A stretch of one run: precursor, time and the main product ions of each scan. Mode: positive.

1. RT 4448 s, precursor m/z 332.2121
mz = 332.212; 270.270; 269.267; 98.985; 271.273; 268.263; 322.902; 131.987; 144.958; 132.959; 66.976; 103.956; 85.946; 272.223
Height = 100; 28; 8; 4; 4; 3; 2; 1; 1; 1; 1; 1; 1; 1

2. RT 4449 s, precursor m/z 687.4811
mz = 687.481; 169.995; 90.977; 226.951; 158.964; 218.920; 216.923; 80.948; 151.985; 82.945; 228.957; 280.941; 59.050; 137.146
Height = 100; 19; 15; 9; 6; 5; 5; 5; 3; 1; 1; 1; 1; 1

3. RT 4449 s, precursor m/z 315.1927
mz = 254.212; 254.248; 269.267; 163.005; 270.243; 255.214; 240.232; 102.949; 144.995; 255.156; 90.977; 270.270; 197.920; 268.264
Height = 100; 51; 38; 10; 8; 8; 7; 7; 7; 6; 5; 5; 5; 5

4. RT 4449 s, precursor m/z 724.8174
mz = 468.738; 482.754; 90.977; 454.722; 226.951; 576.706; 158.964; 504.779; 562.691; 484.733; 216.923; 440.707; 556.715; 590.719
Height = 100; 90; 55; 48; 41; 36; 31; 31; 28; 25; 23; 22; 22; 20

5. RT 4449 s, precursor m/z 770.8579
mz = 226.951; 482.754; 496.770; 184.073; 90.977; 158.964; 468.739; 572.822; 216.922; 80.948; 481.757; 516.759; 495.773; 498.748
Height = 100; 77; 61; 37; 30; 30; 29; 15; 14; 11; 11; 8; 8; 8

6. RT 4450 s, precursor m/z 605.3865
mz = 605.387; 216.922; 90.977; 80.948; 158.964; 226.951; 206.894; 82.945; 419.856; 423.884; 294.957; 461.228; 462.457; 451.696
Height = 100; 11; 9; 7; 4; 4; 2; 1; 1; 1; 1; 1; 1; 1

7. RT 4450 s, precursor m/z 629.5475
mz = 629.549; 268.263; 240.232; 90.977; 226.951; 301.141; 301.285; 329.315; 158.964; 216.922; 80.948; 82.946; 269.269; 59.050
Height = 100; 33; 30; 20; 14; 12; 10; 10; 9; 8; 7; 2; 2; 2

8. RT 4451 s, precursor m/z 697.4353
mz = 90.977; 649.417; 226.952; 158.964; 80.949; 470.471; 216.922; 697.436; 461.223; 667.424; 417.196; 679.429; 443.214; 262.254
Height = 100; 50; 42; 39; 30; 27; 27; 22; 21; 19; 10; 9; 7; 7

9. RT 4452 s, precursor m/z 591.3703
mz = 591.372; 90.977; 226.951; 158.964; 80.948; 545.363; 216.922; 89.060; 280.939; 237.049; 386.780; 271.823; 218.921; 342.875
Height = 100; 17; 7; 7; 6; 4; 4; 1; 1; 1; 1; 1; 1; 1

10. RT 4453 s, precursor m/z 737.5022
mz = 737.503; 90.977; 226.952; 158.964; 120.967; 216.924; 80.949; 164.009; 595.470; 57.071; 596.476; 82.946; 621.329; 59.050
Height = 100; 20; 9; 8; 6; 6; 5; 2; 2; 2; 2; 1; 1; 1

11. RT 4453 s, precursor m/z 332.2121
mz = 332.212; 270.270; 269.267; 268.263; 271.273; 98.985; 322.902; 80.948; 132.959; 144.958; 103.956; 85.946; 131.987; 321.907
Height = 100; 28; 8; 3; 3; 3; 2; 1; 1; 1; 1; 1; 1; 1

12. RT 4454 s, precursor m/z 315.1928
mz = 254.212; 254.248; 269.267; 163.006; 255.215; 102.948; 144.995; 270.243; 116.964; 270.270; 62.982; 240.233; 215.089; 90.977
Height = 100; 47; 36; 10; 8; 6; 6; 6; 6; 5; 5; 5; 5; 5

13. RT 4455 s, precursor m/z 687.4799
mz = 687.482; 169.995; 90.977; 226.951; 158.964; 218.920; 80.948; 151.985; 216.923; 82.945; 268.726; 231.116; 243.943; 141.942
Height = 100; 19; 15; 8; 8; 6; 6; 4; 4; 2; 1; 1; 1; 1

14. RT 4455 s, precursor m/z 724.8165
mz = 468.738; 482.754; 90.977; 454.723; 226.952; 576.706; 158.964; 562.693; 504.779; 484.730; 556.718; 590.722; 80.948; 549.810
Height = 100; 95; 67; 56; 50; 43; 38; 37; 32; 26; 24; 23; 22; 20

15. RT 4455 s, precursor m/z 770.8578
mz = 482.754; 226.951; 496.770; 184.073; 468.738; 90.977; 158.964; 216.922; 572.824; 80.948; 498.749; 481.759; 558.809; 516.763
Height = 100; 100; 79; 38; 38; 36; 32; 20; 15; 13; 12; 12; 11; 10

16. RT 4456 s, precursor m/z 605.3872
mz = 605.387; 216.923; 90.977; 80.948; 158.964; 226.951; 206.894; 128.953; 198.957; 82.945; 341.976; 132.867; 534.659; 412.762
Height = 100; 13; 7; 7; 5; 5; 4; 1; 1; 1; 1; 1; 1; 1

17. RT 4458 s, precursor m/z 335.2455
mz = 274.193; 238.216; 303.141; 62.983; 80.948; 90.977; 219.875; 308.807; 201.865; 254.888; 82.945; 236.878; 253.881; 132.959
Height = 100; 65; 37; 19; 19; 16; 15; 13; 10; 8; 8; 8; 8; 8

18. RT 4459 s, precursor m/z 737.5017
mz = 737.502; 90.977; 226.952; 80.948; 216.923; 158.964; 164.009; 120.966; 595.469; 146.982; 596.475; 198.974; 435.189; 339.159
Height = 100; 17; 10; 7; 7; 6; 4; 4; 2; 2; 1; 1; 1; 1

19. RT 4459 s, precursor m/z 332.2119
mz = 332.212; 270.270; 269.267; 98.984; 271.273; 268.263; 322.902; 80.949; 321.906; 103.956; 132.959; 144.959; 240.268; 272.221
Height = 100; 27; 8; 4; 3; 3; 2; 1; 1; 1; 1; 1; 1; 1

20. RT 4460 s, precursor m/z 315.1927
mz = 254.211; 254.248; 269.267; 102.949; 163.005; 240.232; 255.156; 116.964; 270.243; 144.995; 255.216; 84.081; 62.982; 268.263
Height = 100; 53; 40; 11; 10; 7; 7; 7; 7; 7; 6; 6; 6; 5

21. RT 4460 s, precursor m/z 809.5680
mz = 146.982; 216.922; 90.977; 226.952; 86.097; 287.089; 158.964; 735.529; 626.522; 80.948; 184.073; 625.514; 218.920; 779.548
Height = 100; 45; 40; 35; 34; 29; 27; 21; 18; 17; 15; 14; 9; 9

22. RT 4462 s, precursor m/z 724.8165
mz = 482.754; 468.738; 454.722; 90.977; 576.708; 226.952; 158.964; 562.690; 504.780; 556.718; 590.722; 544.787; 484.732; 80.948
Height = 100; 95; 61; 56; 40; 40; 34; 32; 29; 26; 23; 22; 21; 21

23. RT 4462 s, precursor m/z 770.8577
mz = 226.951; 482.754; 496.770; 468.738; 158.964; 184.073; 90.977; 216.923; 498.748; 572.827; 481.760; 516.756; 495.776; 483.754
Height = 100; 93; 72; 38; 33; 33; 31; 17; 14; 13; 12; 12; 12; 11

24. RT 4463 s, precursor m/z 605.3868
mz = 605.387; 216.922; 90.977; 80.948; 158.965; 226.952; 206.893; 423.883; 427.722; 82.945; 81.070; 71.086; 362.427
Height = 100; 12; 6; 5; 4; 4; 3; 1; 1; 1; 1; 1; 1

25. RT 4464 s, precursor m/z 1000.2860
mz = 1000.285; 90.977; 226.951; 158.964; 796.533; 216.923; 687.483; 80.949; 786.510; 688.484; 146.982; 410.855; 86.097; 579.290
Height = 100; 29; 22; 15; 10; 8; 6; 3; 3; 3; 2; 2; 2; 2

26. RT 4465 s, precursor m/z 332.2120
mz = 332.212; 270.270; 269.267; 98.984; 271.272; 268.263; 322.903; 321.906; 80.948; 131.988; 132.959
Height = 100; 29; 8; 4; 3; 3; 2; 1; 1; 1; 1

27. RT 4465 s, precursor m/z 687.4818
mz = 687.481; 169.995; 90.977; 226.951; 158.964; 218.920; 80.949; 151.985; 216.923; 82.945; 391.229; 389.218; 97.102; 662.711
Height = 100; 21; 15; 10; 9; 6; 5; 5; 4; 2; 1; 1; 1; 1

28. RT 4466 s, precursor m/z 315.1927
mz = 254.212; 254.248; 269.267; 163.006; 270.243; 102.948; 255.216; 90.977; 255.156; 240.233; 270.270; 197.920; 84.081; 62.983
Height = 100; 51; 38; 11; 9; 7; 7; 6; 6; 6; 5; 5; 5; 5

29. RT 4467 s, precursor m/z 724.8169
mz = 482.754; 468.738; 90.977; 454.722; 576.710; 158.964; 226.951; 504.780; 590.721; 562.688; 216.921; 556.717; 80.948; 548.675
Height = 100; 97; 78; 60; 44; 40; 37; 31; 29; 28; 26; 25; 22; 21

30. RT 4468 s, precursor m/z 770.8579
mz = 482.754; 226.951; 496.770; 468.738; 90.977; 184.073; 158.964; 216.923; 572.820; 80.948; 483.753; 516.757; 498.751; 66.943
Height = 100; 94; 71; 39; 35; 32; 28; 20; 13; 11; 11; 11; 10; 10

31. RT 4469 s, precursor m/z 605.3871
mz = 605.387; 216.923; 90.977; 80.948; 226.951; 158.964; 206.893; 405.876; 518.375; 82.945; 529.053; 408.176; 422.772
Height = 100; 11; 7; 6; 3; 3; 2; 1; 1; 1; 1; 1; 1

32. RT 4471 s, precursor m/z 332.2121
mz = 332.212; 270.270; 269.267; 268.263; 98.985; 271.272; 322.902; 80.948; 321.906; 132.959; 131.987; 103.956; 85.946; 240.269
Height = 100; 29; 8; 4; 3; 3; 2; 1; 1; 1; 1; 1; 1; 1

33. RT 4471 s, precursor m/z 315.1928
mz = 254.212; 254.248; 269.267; 102.948; 255.215; 163.006; 270.243; 240.232; 116.964; 270.271; 144.996; 62.982; 255.251; 255.157
Height = 100; 51; 37; 9; 8; 7; 7; 7; 6; 5; 5; 5; 4; 4

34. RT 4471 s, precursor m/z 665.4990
mz = 148.013; 558.485; 540.475; 130.003; 559.488; 541.478; 90.977; 226.951; 198.956; 548.676; 158.964; 216.923; 80.948; 101.972
Height = 100; 76; 58; 21; 12; 9; 7; 6; 5; 5; 4; 4; 3; 3

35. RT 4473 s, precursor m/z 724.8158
mz = 468.738; 482.754; 90.977; 454.722; 226.951; 576.706; 158.964; 562.690; 504.777; 590.722; 80.948; 556.716; 542.703; 549.813
Height = 100; 94; 68; 67; 52; 43; 38; 36; 34; 31; 30; 29; 25; 24

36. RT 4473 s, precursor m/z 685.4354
mz = 685.435; 226.951; 90.977; 216.923; 158.964; 218.919; 80.948; 164.009; 120.966; 82.945; 208.892; 208.912; 107.966; 237.150
Height = 100; 31; 26; 24; 20; 18; 12; 5; 5; 3; 2; 2; 1; 1

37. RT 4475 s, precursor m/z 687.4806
mz = 687.481; 90.977; 169.995; 226.951; 158.964; 218.920; 216.923; 151.985; 80.948; 666.532; 357.145; 82.945; 399.671; 375.143
Height = 100; 19; 19; 10; 10; 6; 5; 4; 4; 1; 1; 1; 1; 1

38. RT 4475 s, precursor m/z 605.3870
mz = 605.387; 216.923; 90.977; 80.948; 226.951; 67.098; 158.964; 206.893; 218.920; 399.901; 378.840; 150.195; 372.695; 248.923
Height = 100; 11; 8; 7; 4; 4; 4; 2; 1; 1; 1; 1; 1; 1

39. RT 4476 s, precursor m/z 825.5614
mz = 184.073; 90.977; 226.951; 825.557; 158.964; 216.922; 80.948; 243.062; 689.488; 687.477; 86.097; 167.979; 688.486; 795.550
Height = 100; 79; 62; 49; 44; 34; 30; 25; 22; 20; 17; 10; 10; 8

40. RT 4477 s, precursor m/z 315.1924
mz = 254.212; 254.248; 269.267; 163.006; 102.948; 255.214; 270.242; 270.270; 308.807; 144.995; 116.964; 255.156; 84.081; 240.232
Height = 100; 53; 36; 10; 8; 7; 6; 6; 5; 5; 5; 5; 5; 4

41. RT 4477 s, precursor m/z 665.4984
mz = 148.013; 558.485; 540.475; 130.003; 541.478; 559.489; 90.977; 226.952; 198.957; 158.964; 216.924; 548.676; 80.948; 101.972
Height = 100; 79; 58; 23; 11; 11; 10; 7; 5; 5; 5; 4; 4; 3

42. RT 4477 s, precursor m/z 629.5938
mz = 268.263; 240.232; 90.977; 226.952; 158.964; 301.284; 80.948; 216.923; 301.140; 329.316; 241.235; 269.266; 218.920; 62.982
Height = 100; 93; 79; 45; 42; 34; 32; 31; 23; 21; 9; 7; 6; 6

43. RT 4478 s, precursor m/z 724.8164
mz = 468.737; 482.754; 454.723; 90.977; 562.692; 576.711; 226.951; 504.780; 158.964; 590.724; 556.718; 544.791; 549.808; 483.751
Height = 100; 93; 48; 47; 31; 31; 27; 27; 26; 22; 19; 19; 18; 16

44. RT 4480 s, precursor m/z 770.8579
mz = 482.754; 226.951; 496.770; 468.738; 90.977; 184.073; 158.964; 216.923; 572.822; 498.749; 80.948; 481.762; 558.808; 516.759
Height = 100; 91; 75; 38; 35; 33; 30; 19; 15; 14; 13; 13; 11; 10

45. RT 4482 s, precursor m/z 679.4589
mz = 679.460; 576.709; 562.692; 90.977; 528.687; 148.013; 560.714; 158.964; 226.951; 534.661; 554.490; 572.505; 80.948; 578.690
Height = 100; 10; 10; 7; 6; 6; 5; 4; 4; 4; 4; 3; 3; 3

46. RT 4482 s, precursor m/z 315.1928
mz = 254.212; 254.248; 269.267; 163.005; 102.949; 240.232; 255.214; 62.982; 116.964; 270.242; 268.263; 144.995; 255.157; 84.081
Height = 100; 55; 39; 10; 8; 8; 7; 6; 6; 6; 6; 6; 6; 5

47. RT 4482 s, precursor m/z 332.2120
mz = 332.212; 270.270; 269.267; 98.985; 271.272; 268.263; 322.902; 132.959; 80.948; 321.906; 119.951; 131.987; 85.946; 91.055
Height = 100; 29; 8; 4; 4; 3; 2; 1; 1; 1; 1; 1; 1; 1

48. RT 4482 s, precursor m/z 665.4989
mz = 148.013; 558.485; 540.475; 130.003; 559.488; 90.977; 541.478; 548.676; 226.952; 198.956; 80.948; 158.964; 562.691; 500.482
Height = 100; 76; 60; 22; 12; 11; 10; 7; 6; 5; 5; 5; 3; 3

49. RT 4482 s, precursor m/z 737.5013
mz = 737.501; 90.977; 158.964; 226.951; 164.008; 80.948; 216.923; 120.966; 339.161; 198.975; 218.920; 82.945; 595.471; 146.982
Height = 100; 18; 10; 9; 6; 6; 5; 4; 2; 2; 2; 2; 2; 2

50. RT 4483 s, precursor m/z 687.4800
mz = 687.481; 169.995; 90.977; 226.952; 158.964; 80.949; 218.920; 216.924; 151.985; 206.895; 223.151
Height = 100; 19; 16; 11; 9; 7; 5; 5; 4; 1; 1

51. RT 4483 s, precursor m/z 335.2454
mz = 274.193; 238.216; 303.141; 219.875; 62.982; 90.977; 308.807; 80.948; 324.899; 201.864; 253.879; 254.890; 275.196; 250.894
Height = 100; 65; 33; 22; 19; 18; 17; 16; 11; 10; 9; 9; 9; 9

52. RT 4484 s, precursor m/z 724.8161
mz = 468.738; 482.754; 454.722; 90.977; 226.952; 576.706; 504.780; 562.692; 556.720; 544.795; 158.964; 519.762; 590.721; 216.922
Height = 100; 100; 54; 54; 38; 34; 34; 33; 29; 27; 26; 23; 21; 19

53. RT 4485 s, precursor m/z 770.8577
mz = 482.754; 226.951; 496.771; 468.739; 90.977; 184.073; 158.964; 216.923; 572.820; 516.759; 498.748; 481.758; 80.948; 454.723
Height = 100; 96; 63; 36; 31; 30; 27; 18; 14; 14; 12; 9; 9; 8

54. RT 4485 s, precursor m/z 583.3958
mz = 583.397; 90.977; 158.964; 515.266; 80.948; 226.951; 107.967; 216.923; 101.060; 82.946; 243.941; 240.910; 498.902; 561.854
Height = 100; 29; 18; 16; 15; 13; 5; 5; 4; 4; 3; 3; 3; 3

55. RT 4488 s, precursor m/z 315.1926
mz = 254.212; 254.248; 269.267; 163.005; 102.948; 270.242; 144.995; 255.215; 240.232; 62.982; 270.270; 197.920; 308.808; 84.081
Height = 100; 52; 36; 10; 8; 7; 7; 6; 6; 5; 5; 5; 5; 5

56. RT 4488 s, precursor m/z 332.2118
mz = 332.212; 270.270; 269.266; 268.263; 98.985; 271.273
Height = 100; 34; 9; 4; 4; 3

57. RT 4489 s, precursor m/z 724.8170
mz = 468.737; 482.754; 454.723; 90.977; 576.707; 226.951; 504.777; 562.692; 158.964; 590.724; 80.948; 484.733; 556.719; 216.923
Height = 100; 97; 58; 52; 37; 37; 33; 33; 31; 24; 23; 22; 22; 20

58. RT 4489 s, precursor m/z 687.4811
mz = 687.481; 169.995; 90.977; 158.964; 226.951; 218.919; 216.923; 151.985; 80.949; 82.945; 530.679; 71.086; 62.982; 269.114
Height = 100; 19; 16; 9; 7; 7; 6; 5; 4; 2; 1; 1; 1; 1

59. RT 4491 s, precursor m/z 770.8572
mz = 226.951; 482.754; 496.770; 468.739; 90.977; 158.964; 184.073; 216.923; 572.820; 516.757; 80.948; 498.752; 558.806; 481.758
Height = 100; 93; 74; 45; 34; 31; 28; 18; 15; 14; 11; 10; 10; 9

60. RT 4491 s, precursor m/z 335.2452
mz = 274.193; 238.216; 303.141; 219.876; 62.982; 90.977; 80.948; 308.808; 201.865; 236.877; 324.901; 253.879; 208.884; 250.894
Height = 100; 69; 35; 26; 19; 18; 17; 13; 12; 11; 11; 10; 10; 9

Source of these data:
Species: Bathymodiolus puteoserpentis
Acquired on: Q Exactive
Preparation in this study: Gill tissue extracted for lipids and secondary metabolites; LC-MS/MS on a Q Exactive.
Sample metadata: material: gill tissue
Dataset: Bathymodiolus comp
Accession: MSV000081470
